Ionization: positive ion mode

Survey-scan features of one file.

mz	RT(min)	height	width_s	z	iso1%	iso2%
225.185	26.32	4.8e5	19	-	-	-
305.172	26.32	4.7e5	25	-	-	-
201.976	26.32	4.5e5	25	-	-	-
444.272	26.32	3.8e5	82	-	-	-
314.232	26.32	2.6e5	35	-	-	-
238.201	26.32	2.6e5	120	-	-	-
242.211	26.32	2.5e5	22	-	-	-
284.222	26.32	2.5e5	32	-	-	-
217.998	26.32	2.4e5	22	-	-	-
220.011	26.32	2.3e5	38	-	-	-
183.010	26.32	2.1e5	13	-	-	-
191.978	26.32	1.8e5	32	-	-	-
590.426	26.37	1.2e6	13	1	59	-
300.253	26.37	4.9e5	85	-	-	-
189.980	26.37	4.0e5	28	-	-	-
154.990	26.37	3.6e5	54	-	-	-
239.237	26.37	2.8e5	135	-	-	-
267.172	26.37	2.2e5	38	-	-	-
141.983	26.37	1.6e5	19	-	-	-
259.151	26.42	3.6e5	110	-	-	-
316.248	26.42	3.6e5	50	-	-	-
156.990	26.42	2.7e5	79	-	-	-
251.175	26.42	2.5e5	16	-	-	-
214.188	26.42	2.3e5	16	-	-	-
265.216	26.42	2.2e5	41	-	-	-
229.141	26.48	9.6e5	47	-	-	-
307.188	26.48	7.9e5	19	-	-	-
255.232	26.48	7.5e5	35	-	-	-
182.984	26.48	7.1e5	13	-	-	-
239.225	26.48	6.6e5	16	-	-	-
302.233	26.48	5.9e5	19	-	-	-
199.169	26.48	4.4e5	66	-	-	-
217.180	26.48	4.1e5	16	-	-	-
251.185	26.48	3.7e5	44	-	-	-
262.987	26.48	3.6e5	76	-	-	-
283.227	26.48	3.3e5	25	-	-	-
200.996	26.48	2.7e5	35	-	-	-
259.016	26.48	2.7e5	79	-	-	-
257.211	26.48	2.4e5	28	-	-	-
219.174	26.48	2.4e5	35	-	-	-
327.933	26.48	2.0e5	28	-	-	-
502.374	26.53	8.2e5	9	-	-	-
226.012	26.53	4.1e5	22	-	-	-
223.096	26.53	3.9e5	85	-	-	-
186.058	26.53	3.3e5	35	-	-	-
298.246	26.53	3.0e5	54	-	-	-
381.283	26.53	2.9e5	16	-	-	-
359.240	26.53	2.5e5	72	-	-	-
196.017	26.53	2.1e5	54	-	-	-
199.988	26.58	1.0e6	35	-	-	-
145.440	26.58	8.9e5	41	-	-	-
169.977	26.58	8.3e5	60	-	-	-
223.988	26.58	6.2e5	91	-	-	-
257.136	26.58	4.2e5	104	-	-	-
173.030	26.58	4.0e5	60	-	-	-
215.125	26.58	3.5e5	19	-	-	-
195.993	26.58	2.6e5	38	-	-	-
139.988	26.58	2.6e5	202	-	-	-
468.390	26.58	2.5e5	16	-	-	-
209.190	26.58	2.5e5	69	-	-	-
273.242	26.58	2.4e5	25	-	-	-
198.017	26.58	2.3e5	44	-	-	-
276.217	26.58	1.7e5	38	-	-	-
482.405	26.63	1.0e6	25	-	-	-
458.348	26.63	7.8e5	25	-	-	-
341.266	26.63	6.4e5	22	-	-	-
186.981	26.63	5.8e5	72	-	-	-
314.269	26.63	5.7e5	82	-	-	-
181.014	26.63	3.0e5	41	-	-	-
295.227	26.63	2.5e5	98	-	-	-
158.003	26.63	2.4e5	57	-	-	-
182.190	26.63	2.1e5	54	-	-	-
414.321	26.69	1.1e6	19	1	44	-
419.277	26.69	9.2e5	19	-	-	-
491.236	26.69	7.7e5	161	-	-	-
353.268	26.69	7.6e5	16	-	-	-
297.242	26.69	7.1e5	57	-	-	-
224.186	26.69	6.8e5	47	-	-	-
145.441	26.69	6.6e5	9	-	-	-
261.017	26.69	4.0e5	28	-	-	-
315.178	26.69	3.8e5	85	-	-	-
225.185	26.69	3.7e5	28	-	-	-
293.247	26.69	3.2e5	41	-	-	-
228.204	26.69	3.2e5	47	-	-	-
191.978	26.69	2.8e5	82	-	-	-
328.321	26.69	2.7e5	13	-	-	-
307.190	26.69	2.2e5	60	-	-	-
271.188	26.69	1.8e5	44	-	-	-
370.295	26.74	1.3e6	16	-	-	-
380.280	26.74	7.3e5	28	-	-	-
317.241	26.74	7.1e5	22	-	-	-
403.248	26.74	4.9e5	19	-	-	-
204.967	26.74	3.7e5	50	-	-	-
217.180	26.74	3.6e5	13	-	-	-
428.337	26.74	3.5e5	13	-	-	-
239.669	26.74	3.3e5	101	-	-	-
412.327	26.74	3.2e5	63	-	-	-
239.162	26.74	3.0e5	22	-	-	-
331.224	26.74	2.8e5	13	-	-	-
271.263	26.74	2.5e5	28	-	-	-
281.172	26.74	2.3e5	25	-	-	-
228.007	26.74	2.0e5	107	-	-	-
279.193	26.74	1.8e5	32	-	-	-
341.128	26.79	1.2e6	13	-	-	-
354.285	26.79	1.1e6	98	-	-	-
382.155	26.79	9.3e5	13	-	-	-
182.985	26.79	7.7e5	16	-	-	-
326.269	26.79	5.8e5	28	-	-	-
527.435	26.79	5.3e5	22	-	-	-
357.168	26.79	4.0e5	13	-	-	-
398.363	26.79	3.2e5	63	-	-	-
242.211	26.79	3.0e5	16	-	-	-
421.322	26.79	2.9e5	126	-	-	-
440.358	26.79	2.9e5	66	-	-	-
438.218	26.79	2.7e5	44	-	-	-
373.220	26.79	2.5e5	104	-	-	-
340.321	26.79	2.4e5	91	-	-	-
293.196	26.79	2.4e5	63	-	-	-
484.384	26.79	2.2e5	13	-	-	-
255.232	26.84	9.0e5	22	-	-	-
356.298	26.84	7.5e5	54	-	-	-
344.152	26.84	7.1e5	16	-	-	-
199.169	26.84	4.2e5	19	-	-	-
272.222	26.84	3.9e5	66	-	-	-
274.170	26.84	2.6e5	101	-	-	-
203.971	26.84	1.8e5	44	-	-	-
297.242	26.90	8.3e5	19	-	-	-
199.988	26.90	7.2e5	54	-	-	-
227.163	26.90	6.0e5	16	-	-	-
239.201	26.90	6.0e5	32	-	-	-
277.965	26.90	5.8e5	32	-	-	-
331.209	26.90	5.7e5	44	-	-	-
282.910	26.90	5.5e5	47	-	-	-
239.162	26.90	4.0e5	72	-	-	-
254.949	26.90	3.5e5	19	-	-	-
173.030	26.90	3.0e5	63	-	-	-
156.990	26.90	2.7e5	186	-	-	-
298.274	26.90	2.4e5	148	-	-	-
271.152	26.90	2.1e5	63	-	-	-
273.206	26.90	1.7e5	22	-	-	-
227.201	26.95	9.3e5	88	-	-	-
443.334	26.95	8.1e5	19	-	-	-
436.283	26.95	6.3e5	66	-	-	-
350.326	26.95	4.7e5	35	-	-	-
226.012	26.95	3.9e5	16	-	-	-
154.990	26.95	3.8e5	32	-	-	-
261.017	26.95	3.5e5	32	-	-	-
244.227	26.95	3.5e5	41	-	-	-
186.058	26.95	3.0e5	79	-	-	-
454.280	26.95	2.9e5	22	-	-	-
202.996	26.95	2.7e5	107	-	-	-
217.105	26.95	2.5e5	151	-	-	-
315.272	26.95	2.4e5	66	-	-	-
245.078	26.95	2.3e5	38	-	-	-
294.206	26.95	2.2e5	25	-	-	-
265.215	26.95	1.7e5	16	-	-	-
271.964	26.95	1.7e5	32	-	-	-
273.167	27.00	1.2e6	69	-	-	-
487.361	27.00	9.4e5	44	-	-	-
217.180	27.00	4.3e5	19	-	-	-
225.185	27.00	4.0e5	54	-	-	-
311.258	27.00	3.8e5	19	-	-	-
215.125	27.00	3.2e5	32	-	-	-
267.195	27.00	2.5e5	98	-	-	-
195.993	27.00	2.5e5	41	-	-	-
301.274	27.00	2.2e5	25	-	-	-
327.253	27.00	2.2e5	44	-	-	-
362.326	27.00	2.2e5	57	-	-	-
309.937	27.00	2.1e5	25	-	-	-
257.211	27.00	1.8e5	19	-	-	-
139.774	27.00	1.5e5	32	-	-	-
473.225	27.05	1.1e6	28	1	38	-
328.284	27.05	7.1e5	41	-	-	-
319.224	27.05	4.3e5	50	-	-	-
514.377	27.05	4.2e5	88	-	-	-
263.198	27.05	3.9e5	54	-	-	-
318.300	27.05	2.5e5	22	-	-	-
141.983	27.05	1.4e5	28	-	-	-
371.183	27.11	1.1e6	9	-	-	-
283.263	27.11	1.0e6	38	-	-	-
255.232	27.11	9.3e5	25	-	-	-
450.321	27.11	7.5e5	9	-	-	-
421.352	27.11	6.4e5	41	-	-	-
272.258	27.11	6.3e5	85	-	-	-
217.180	27.11	5.0e5	41	-	-	-
271.227	27.11	4.5e5	60	-	-	-
380.243	27.11	4.1e5	13	-	-	-
253.216	27.11	4.0e5	54	-	-	-
253.253	27.11	3.3e5	76	-	-	-
359.204	27.11	3.2e5	28	-	-	-
213.185	27.11	3.2e5	66	-	-	-
331.916	27.11	2.7e5	38	-	-	-
172.977	27.11	2.6e5	72	-	-	-
241.222	27.11	2.4e5	38	-	-	-
207.017	27.11	2.1e5	205	-	-	-
199.975	27.11	1.9e5	69	-	-	-
384.347	27.11	1.7e5	41	-	-	-
145.440	27.16	1.1e6	19	-	-	-
184.986	27.16	1.1e6	69	-	-	-
492.364	27.16	8.4e5	28	2	65	-
